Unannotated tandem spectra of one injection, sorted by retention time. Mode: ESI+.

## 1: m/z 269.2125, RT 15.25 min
187.1493	9
186.1363	6
185.1291	11
171.1071	5
159.1144	7
147.9412	13
143.0881	7
133.0973	6
127.0481	6
98.9837	100
97.1104	7
95.0829	9
81.0696	16
79.0534	6

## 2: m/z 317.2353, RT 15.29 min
301.2133	18
245.1587	5
199.1457	6
191.1109	7
177.0889	19
163.0755	17
151.0810	6
149.0619	28
147.0713	6
137.0594	6
133.0988	7
133.0653	10
124.0570	6
123.1165	8
123.0438	100
119.0879	7
109.1135	6
105.0685	10
97.1017	8
95.0824	6
95.0477	6
85.1030	5
83.0829	10
81.0691	17
71.0449	7
69.0710	14
68.0575	5

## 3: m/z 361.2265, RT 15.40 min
344.2221	16
343.2266	62
326.2244	11
325.2265	13
213.0911	11
203.0689	14
199.0771	10
193.0505	19
189.0539	70
179.0675	13
177.0547	29
175.0703	23
175.0390	30
168.0289	14
167.0338	100
163.0748	59
149.0616	48
149.0249	32
133.0629	19
123.0446	49
111.1151	12
109.1005	25
97.1034	14
95.0861	27
83.0847	26
81.0677	21
69.0684	21
67.0547	28

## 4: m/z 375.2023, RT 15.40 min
359.2084	11
358.2043	16
357.2057	93
329.2217	9
292.1920	10
263.1503	9
261.1101	22
243.1015	16
235.1327	25
215.1039	8
205.1278	17
203.1232	8
201.0891	14
189.1258	8
189.0895	13
177.0544	14
163.0817	20
161.0593	12
149.0615	26
137.0585	9
135.1182	10
123.0802	100
123.0421	30
107.0897	10
95.0865	41
93.0680	10
81.0691	18
79.0553	9

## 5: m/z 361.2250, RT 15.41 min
344.2148	13
343.2300	60
325.2131	21
217.0903	16
213.0918	12
207.0663	18
203.0693	29
193.0469	28
191.0688	20
190.0558	13
189.0543	100
177.0889	17
177.0527	36
175.0709	26
175.0385	23
167.0323	75
163.0755	64
161.0588	26
149.0603	53
149.0241	65
123.1172	19
123.0473	40
109.1014	17
95.0851	37
83.0866	31
81.0706	45
69.0699	41
67.0564	12

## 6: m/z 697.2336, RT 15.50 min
680.2355	44
679.3558	36
679.2299	100
647.2664	16
498.2287	19
315.1912	14
309.2386	16

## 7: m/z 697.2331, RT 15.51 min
681.2449	16
680.2900	63
680.2246	51
679.2389	100
654.2390	13
651.3293	11
647.2562	20
647.1975	12
601.2178	12
524.3698	11
343.1623	11
237.1158	15
91.0601	15
67.0580	11

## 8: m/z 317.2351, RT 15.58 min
267.2153	4
179.0780	5
163.0760	19
159.1120	4
149.0613	10
137.1226	5
133.0656	8
124.0457	11
123.0429	100
109.1010	10
105.0682	7
97.1023	9
95.0870	8
91.0588	6
83.0861	8
81.0688	7
69.0675	18

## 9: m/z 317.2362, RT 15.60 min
197.1291	10
195.1078	8
177.0978	6
171.1072	5
165.0895	6
163.0777	22
161.1313	7
150.0607	8
149.0600	32
137.0532	10
131.0793	7
124.0486	7
123.0443	100
119.0873	5
109.1016	8
95.0852	10
83.0865	11
82.0728	5
81.0699	11
70.0855	5
69.0722	5
67.0908	5
67.0592	11

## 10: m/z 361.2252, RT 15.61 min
343.2275	40
325.2193	10
259.1318	10
217.0844	13
207.0702	20
203.0743	35
193.0504	18
189.0545	71
177.0880	24
177.0546	42
175.0395	34
167.0328	100
163.0766	47
163.0365	13
161.0571	23
150.0582	16
149.0570	71
149.0243	45
123.0430	35
121.0981	11
109.1013	14
97.1001	22
95.0858	50
93.0696	10
83.0846	25
81.0706	29
69.0715	24
67.0544	22

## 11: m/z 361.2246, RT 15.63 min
344.2301	18
343.2272	31
325.2217	21
231.1085	13
217.0835	24
213.0877	14
207.0664	32
203.1024	29
193.0458	30
189.0547	100
177.0839	31
177.0544	35
175.0751	23
175.0410	34
167.0330	82
163.0778	59
161.0614	17
149.0598	50
149.0220	44
133.0601	14
123.0454	42
109.1036	23
97.1010	14
95.0866	43
83.0862	21
81.0706	46
69.0697	29
67.0548	15

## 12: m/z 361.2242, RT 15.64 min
343.2237	24
325.2191	25
245.1146	15
217.1222	16
217.0849	18
207.0665	28
205.0805	16
203.1060	15
193.0537	15
189.0571	100
177.0905	18
177.0544	26
175.0407	36
167.0348	89
165.0196	18
163.0746	47
161.0576	16
149.0584	82
149.0244	38
123.0434	38
109.0996	23
97.1002	27
95.0865	29
93.0686	17
83.0855	25
81.0670	56
69.0700	31
67.0523	17

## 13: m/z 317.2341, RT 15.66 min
233.1730	7
191.1079	7
177.0927	10
167.1367	6
164.0750	9
163.0764	34
162.1205	7
149.0589	26
147.0793	5
135.1151	6
131.0761	6
129.0668	6
124.0448	19
123.0442	100
117.0755	6
110.1172	8
109.1042	10
95.0835	8
93.0723	12
83.0838	9
81.0668	18
69.0713	20
68.9954	7
67.0535	10

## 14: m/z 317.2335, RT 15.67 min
213.1245	5
189.1611	7
177.0891	16
176.1093	6
163.1582	10
163.0762	48
151.0928	7
149.0585	21
147.1123	7
137.0564	9
131.0817	6
124.0458	10
123.0443	100
109.1021	11
107.0410	6
105.0729	7
95.0886	16
93.0717	6
83.0846	5
81.0684	10
69.0679	13
67.0549	12

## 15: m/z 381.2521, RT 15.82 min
363.2480	17
346.2406	40
345.2416	100
327.2245	18
317.2449	16
201.0911	8
191.0732	12
189.0948	10
177.0910	20
177.0549	27
175.0739	14
167.0307	84
164.0877	12
163.0768	40
151.0388	8
149.0601	33
149.0242	28
147.0780	8
133.0687	15
124.0466	8
123.0441	57
111.1175	9
109.0967	9
97.1053	8
95.0842	9
83.0842	14
71.0854	10
69.0716	17

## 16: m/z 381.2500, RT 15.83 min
364.2464	9
363.2538	20
346.2479	20
345.2428	100
327.2276	10
319.2620	12
317.2456	21
201.0879	10
191.0791	11
177.0895	14
177.0541	25
168.0368	14
167.0348	72
164.0799	7
163.0744	43
161.0572	8
149.0611	32
149.0313	9
147.0795	9
137.0583	9
133.0600	14
123.0443	49
121.0666	11
111.1126	9
97.1016	13
83.0845	11
81.0705	8
69.0688	9

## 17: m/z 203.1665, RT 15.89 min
161.1352	11
160.1261	8
159.1156	12
148.1236	6
147.1181	49
146.0988	6
145.1035	21
134.1079	7
133.1018	50
131.0860	22
121.1005	13
119.0868	63
109.0990	14
107.0819	9
106.0741	7
105.0694	100
103.0551	7
96.0889	6
95.0855	27
93.0676	13
91.0539	46
83.0759	5
81.0700	24
79.0525	14
77.0393	7
69.0674	9
67.0780	5
67.0523	11

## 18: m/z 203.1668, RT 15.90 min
175.1527	5
161.1310	9
160.1229	7
159.1136	8
148.1232	5
147.1167	49
145.1000	9
134.1055	3
133.1011	35
131.0851	14
121.1009	11
120.0919	5
119.0851	59
117.0718	6
109.1006	15
107.0847	18
106.0709	11
105.0709	100
103.0528	3
95.0861	21
93.0696	18
92.0574	3
91.0537	34
81.0699	26
79.0536	11
77.0375	8
69.0699	9
67.0555	10

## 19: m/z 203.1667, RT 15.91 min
175.1488	4
161.1332	13
160.1245	3
159.1149	4
148.1213	8
147.1162	49
145.1013	10
134.1054	6
133.1008	33
132.0907	3
131.0853	6
123.1138	3
121.1025	11
120.0873	5
119.0855	56
117.0717	7
109.1006	17
107.0869	13
106.0722	7
105.0698	100
103.0561	3
95.0852	25
93.0701	19
91.0550	30
81.0696	28
79.0543	15
69.0699	11
67.0545	14

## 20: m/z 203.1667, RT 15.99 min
175.1493	5
173.1307	3
161.1320	17
160.1235	4
159.1159	4
148.1176	9
147.1167	52
145.1012	13
135.1151	3
134.1049	4
133.1017	37
131.0899	5
121.1009	10
120.0907	5
119.0861	52
117.0683	3
109.1018	20
107.0856	16
106.0742	7
105.0698	100
95.0860	25
93.0700	18
91.0545	39
81.0692	26
79.0539	13
77.0387	4
69.0703	10
67.0546	17

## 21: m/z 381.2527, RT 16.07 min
363.2540	19
346.2437	29
345.2422	100
331.1888	9
327.2285	13
317.2448	16
191.1011	10
191.0679	19
177.0906	22
177.0532	33
175.0724	7
168.0386	8
167.0339	96
163.0739	51
161.0583	13
151.0364	10
150.0628	9
149.0595	47
149.0227	25
147.0809	9
133.0677	14
123.0454	51
111.1176	8
109.1008	7
97.1021	14
95.0851	8
83.0842	16
69.0718	10

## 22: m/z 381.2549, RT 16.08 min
363.2527	26
346.2433	22
345.2430	100
327.2307	12
319.2614	5
317.2451	18
205.0829	7
203.1040	6
201.0875	5
191.0665	9
177.0874	17
177.0550	23
168.0379	9
167.0345	92
163.0747	53
161.0619	10
149.0582	33
149.0249	26
147.0761	8
137.0588	5
133.0664	12
124.0472	7
123.0442	47
97.1031	10
95.0866	6
83.0846	11
81.0674	6
69.0706	8

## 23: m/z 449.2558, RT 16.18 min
449.2604	8
270.2340	11
269.2282	55
214.1706	7
213.1651	27
199.1508	13
185.1303	14
175.1478	16
173.1335	10
171.1145	9
164.0413	8
163.1485	8
163.0378	100
161.1319	16
159.1146	20
149.1267	9
147.1137	11
145.0969	14
135.1186	8
123.1133	19
121.0990	7
119.0849	16
109.1025	19
107.0866	10
105.0681	9
97.1022	6
95.0851	30
81.0689	22

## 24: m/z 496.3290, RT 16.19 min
478.3347	11
258.1506	5
258.1102	9
185.0799	10
184.0725	100
177.0583	8
105.1106	13
104.1066	71

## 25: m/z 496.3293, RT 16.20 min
479.3338	4
478.3412	6
457.2849	4
315.2564	4
285.2367	4
258.1596	5
185.0750	12
184.0726	100
105.1093	6
104.1074	69
86.0937	5

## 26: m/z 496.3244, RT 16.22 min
478.3252	11
459.4275	4
313.2704	5
258.1031	6
184.0755	100
125.0023	6
104.1075	76
86.0970	9

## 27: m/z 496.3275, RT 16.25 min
480.3574	5
479.3358	6
478.3552	7
258.1454	5
190.1549	4
185.0724	10
184.0737	100
177.0592	7
139.1546	4
105.1112	4
104.1080	60

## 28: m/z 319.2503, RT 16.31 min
255.2659	5
227.1406	4
211.1574	4
205.1878	4
183.1851	5
175.1442	4
171.1143	4
152.0795	5
145.1043	4
143.0901	7
137.0587	11
125.0563	4
124.0479	10
123.0435	100
121.1008	5
114.1035	4
108.0843	5
107.0859	8
107.0568	4
95.0890	4
83.0853	10
81.0688	6
71.0851	4
69.0704	9

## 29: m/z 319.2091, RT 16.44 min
303.1500	5
214.1888	6
199.1751	10
175.1437	6
173.1318	8
161.1301	9
151.0737	9
137.0648	6
135.1129	8
133.0563	6
124.0493	8
123.0445	100
107.0845	11
95.0886	7
93.0678	6
91.0531	5
81.0679	14
79.0542	6
67.0544	8

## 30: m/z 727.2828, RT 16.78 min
727.2867	15
711.3707	11
711.2941	9
710.2902	54
709.2847	100
657.3955	6
357.2080	14
349.1907	6
283.2021	17
255.2062	13

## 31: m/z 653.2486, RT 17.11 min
653.2577	100
621.2102	14
416.2288	5
330.2474	5
329.2036	6
227.1617	7
191.1164	6
183.0651	6
183.0273	10
111.0878	6

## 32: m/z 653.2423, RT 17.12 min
622.1993	55
621.2971	35
621.2256	74
602.3603	35
322.2739	45
269.2034	52
183.0318	100
177.0961	38

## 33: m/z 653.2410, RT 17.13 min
621.2466	33
599.4417	27
593.2755	32
539.4003	23
439.1541	31
300.1889	29
291.1979	32
245.1721	31
245.1109	28
213.1855	22
194.1644	22
183.0286	100

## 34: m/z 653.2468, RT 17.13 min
642.6691	58
622.3461	57
622.2202	67
621.2696	91
593.2336	50
529.3691	66
183.0264	100
141.1270	63

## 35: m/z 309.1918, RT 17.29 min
292.1973	26
291.3108	7
291.1960	95
273.1905	10
265.2106	9
263.2000	8
207.0989	9
189.1182	8
176.0771	8
175.0780	45
167.0768	8
167.0360	12
165.0553	17
164.0486	8
163.0708	22
162.0610	14
161.0601	46
151.0514	9
149.0607	54
137.0603	23
133.0888	9
125.0597	7
124.0438	15
123.0443	100
83.0878	8
71.0851	8
70.0736	7
69.0697	20

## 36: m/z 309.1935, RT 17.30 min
307.2257	4
292.1998	18
291.1954	100
273.1836	13
265.2094	5
189.0912	6
179.0700	4
176.0727	4
175.0751	29
174.0950	3
167.0387	3
166.0570	3
165.0576	15
164.0735	5
163.0748	25
162.0845	6
162.0569	5
161.0603	50
151.0387	9
150.0684	7
149.0604	32
137.0577	15
133.0631	4
124.0441	11
123.0443	81
83.0847	13
69.0705	8
67.0572	6

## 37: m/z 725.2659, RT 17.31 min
725.2761	100
708.3324	10
708.2822	7
707.2697	24
691.3997	4

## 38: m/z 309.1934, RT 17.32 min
292.1989	24
291.1962	95
274.1907	3
273.1859	8
263.2017	7
189.0920	9
179.0713	3
177.0933	4
176.0809	4
175.0753	35
167.0346	9
166.0573	2
165.0542	18
163.0756	22
162.0644	4
161.0598	46
151.0387	12
150.0644	4
149.0584	46
147.0793	3
147.0456	3
137.0599	14
124.0469	7
123.0443	100
107.0492	3
83.0856	6
71.0846	4
69.0700	13

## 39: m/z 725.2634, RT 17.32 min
709.2828	20
708.2743	44
707.2636	100
675.2634	10
594.2546	10
183.0314	17

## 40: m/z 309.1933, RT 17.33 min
292.1992	22
291.1957	100
273.1824	6
263.1996	6
189.0900	9
179.0678	4
177.0914	4
176.0783	3
175.0748	29
167.0340	8
166.0569	3
165.0549	19
164.0444	3
163.0749	18
162.0623	5
161.0598	38
151.0401	12
150.0616	3
149.0602	38
147.0458	3
137.0596	11
133.0665	3
124.0479	6
123.0443	94
107.0483	3
83.0852	9
71.0872	3
69.0697	12

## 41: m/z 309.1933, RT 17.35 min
293.2000	2
292.1975	17
291.1945	100
273.1850	7
263.1978	5
203.1069	2
189.0900	7
179.0707	4
177.0903	2
176.0805	4
175.0754	27
167.0330	7
165.0548	16
163.0757	18
162.0632	4
161.0598	38
151.0390	11
150.0620	3
149.0591	38
147.0459	3
137.0601	11
133.0653	2
124.0480	6
123.0443	83
121.0630	2
83.0846	7
71.0849	3
69.0697	10

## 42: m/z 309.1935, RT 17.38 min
293.2004	2
292.1999	18
291.1950	100
273.1862	6
263.1990	6
203.1064	2
189.0917	8
179.0709	3
177.0926	3
176.0790	3
175.0754	34
167.0345	8
165.0544	17
164.0784	2
163.0746	20
162.0643	5
161.0596	37
151.0388	13
150.0626	5
149.0602	41
147.0786	3
147.0434	3
137.0601	9
124.0470	6
123.0442	98
107.0480	3
83.0849	9
69.0695	14

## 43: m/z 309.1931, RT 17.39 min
292.1983	17
291.1950	100
273.1839	5
263.2012	5
203.1063	3
189.0897	7
179.0719	4
177.0897	3
176.0775	3
175.0750	31
167.0344	9
165.0548	15
163.0755	16
162.0635	5
161.0598	37
151.0393	11
150.0635	4
149.0598	36
147.0790	2
147.0459	2
137.0600	10
124.0467	6
123.0439	91
107.0494	2
97.1004	2
83.0853	5
71.0837	2
69.0700	13

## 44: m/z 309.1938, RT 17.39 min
292.1989	17
291.1946	100
273.1828	7
263.2005	5
203.1069	2
189.0914	7
179.0717	4
177.0936	2
176.0783	2
175.0750	32
167.0346	7
165.0547	18
163.0758	18
162.0636	4
161.0600	36
151.0399	9
150.0634	3
149.0598	39
147.0788	2
147.0426	3
137.0600	10
124.0467	5
123.0440	86
121.0639	2
107.0480	3
83.0855	8
69.0700	13

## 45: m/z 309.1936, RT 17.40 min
292.1982	17
291.1948	100
273.1855	5
263.2014	6
189.0914	5
179.0697	4
177.0891	4
176.0789	4
175.0749	28
167.0342	8
166.0574	2
165.0553	15
164.0459	3
163.0745	17
162.0662	4
161.0600	36
151.0397	11
150.0635	3
149.0600	34
147.0798	2
147.0455	3
137.0598	12
124.0480	5
123.0442	91
107.0480	3
83.0851	6
71.0853	3
69.0703	12

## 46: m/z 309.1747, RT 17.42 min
292.1989	18
291.1946	100
273.1837	7
263.1984	6
203.1078	2
189.0911	8
179.0695	4
177.0882	4
176.0776	3
175.0754	26
167.0354	9
165.0552	16
163.0755	19
162.0641	6
161.0594	38
151.0379	12
150.0616	4
149.0596	39
147.0815	3
147.0443	3
137.0591	12
124.0476	6
123.0440	85
107.0491	3
83.0846	7
71.0866	2
69.0699	11

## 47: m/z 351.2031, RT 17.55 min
333.2046	43
315.1913	68
306.2172	25
305.2103	75
217.1161	20
217.0840	22
203.1022	20
203.0654	19
189.0887	44
189.0533	68
179.0328	31
177.0875	34
177.0539	30
175.0759	29
167.0337	88
165.0548	22
163.0750	51
161.0599	42
151.0403	27
149.0597	100
123.0420	57
109.1011	24
97.1044	19
95.0857	52
83.0856	46
81.0694	38
69.0697	34
67.0525	23

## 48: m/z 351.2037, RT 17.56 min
333.2064	36
315.1935	52
306.2135	23
305.2109	80
297.1864	20
287.2005	30
217.0853	20
203.1071	19
203.0756	22
193.0490	19
189.0892	24
189.0542	44
179.0346	60
177.0889	26
177.0554	34
175.0727	29
175.0400	31
167.0354	77
165.0165	19
163.0744	68
161.0591	41
149.0591	100
123.0436	88
95.0858	40
83.0850	46
81.0700	38
69.0690	36
67.0550	19

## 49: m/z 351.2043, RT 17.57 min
333.2070	37
315.1968	53
305.2097	71
297.1794	25
287.2012	28
217.0861	28
203.1075	24
193.0505	27
189.0858	31
189.0537	59
179.0345	51
177.0560	42
175.0740	33
175.0388	35
167.0338	67
165.0561	27
163.0754	77
161.0594	54
151.0388	25
149.0591	87
123.0450	100
109.1008	23
97.1017	33
95.0856	48
83.0844	41
81.0693	36
69.0701	56
67.0520	19

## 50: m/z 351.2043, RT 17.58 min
333.2076	69
315.1950	73
305.2100	88
297.1861	39
287.1997	29
231.1025	26
217.0855	26
203.1078	30
193.0475	38
189.0873	43
189.0537	65
179.0331	64
177.0869	25
177.0552	54
175.0726	49
175.0422	42
167.0359	69
163.0747	65
161.0587	58
151.0393	23
149.0593	100
123.0444	86
109.1020	25
97.1019	27
95.0854	57
83.0854	47
81.0689	44
69.0700	38

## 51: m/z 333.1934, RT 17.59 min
315.1961	23
305.2129	51
287.2040	22
193.0484	28
191.0653	27
189.0856	78
189.0571	34
179.0352	45
177.0876	22
177.0539	59
175.0726	73
167.0317	84
165.0554	38
163.0740	61
161.0603	62
151.0427	27
149.0609	97
123.0424	100
109.1030	27
107.0862	26
107.0483	31
105.0693	27
97.1021	26
95.0885	65
83.0863	39
81.0692	41
69.0698	67
67.0540	25

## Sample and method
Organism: Eremophila succinea
Acquired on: micrOTOF-Q II
Study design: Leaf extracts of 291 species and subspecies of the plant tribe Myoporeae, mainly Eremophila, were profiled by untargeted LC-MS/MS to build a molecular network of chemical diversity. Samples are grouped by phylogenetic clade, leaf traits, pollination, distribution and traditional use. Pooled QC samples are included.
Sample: material: leaf extract; setting: eremean; phylogenetic clade: h
Project: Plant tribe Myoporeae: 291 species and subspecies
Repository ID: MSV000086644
